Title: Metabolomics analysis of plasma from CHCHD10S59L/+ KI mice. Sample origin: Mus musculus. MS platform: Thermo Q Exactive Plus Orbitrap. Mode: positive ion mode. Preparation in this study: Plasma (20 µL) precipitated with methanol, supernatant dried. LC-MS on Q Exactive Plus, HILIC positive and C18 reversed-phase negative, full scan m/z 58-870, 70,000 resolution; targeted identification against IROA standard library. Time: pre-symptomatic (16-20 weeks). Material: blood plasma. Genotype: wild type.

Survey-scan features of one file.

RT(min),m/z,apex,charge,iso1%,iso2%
1.98,432.103,3.5e5,-,-,-
1.99,478.264,1.1e6,1,31,-
1.99,359.216,5.4e5,-,-,-
2.00,431.099,1.2e6,-,-,-
2.00,339.229,5.0e5,1,21,-
2.00,576.333,7.4e5,-,-,-
2.00,460.253,4.0e5,1,29,-
2.00,655.500,3.7e5,-,-,-
2.00,311.234,5.6e5,-,-,-
2.00,467.274,4.7e5,1,30,-
2.01,375.248,1.3e6,-,-,-
2.01,235.093,6.8e5,-,-,-
2.01,173.118,8.0e5,-,-,-
2.01,238.081,3.8e5,-,-,-
2.02,236.084,9.6e5,-,-,-
2.02,509.285,4.6e5,1,30,-
2.03,126.022,2.1e6,-,-,-
2.03,376.251,3.3e5,-,-,-
2.03,247.014,8.0e5,-,-,-
2.03,264.040,4.3e5,-,-,-
2.03,227.176,4.0e5,-,-,-
2.03,153.041,3.8e5,-,-,-
2.04,342.199,8.3e5,-,-,-
2.04,561.359,9.8e5,-,-,-
2.04,173.137,6.6e5,-,-,-
2.04,464.264,5.2e5,-,-,-
2.04,538.282,3.4e5,-,-,-
2.05,180.102,9.6e5,-,-,-
2.05,501.287,6.9e5,-,-,-
2.05,126.128,4.9e5,-,-,-
2.05,377.147,4.8e5,-,-,-
2.05,145.102,4.8e5,-,-,-
2.05,137.096,1.6e6,-,-,-
2.05,367.272,1.4e6,-,-,-
2.05,159.117,7.2e5,-,-,-
2.05,464.278,5.9e5,-,-,-
2.05,107.086,3.7e5,-,-,-
2.05,147.117,3.7e5,-,-,-
2.05,152.107,3.3e5,-,-,-
2.06,119.086,1.1e6,-,-,-
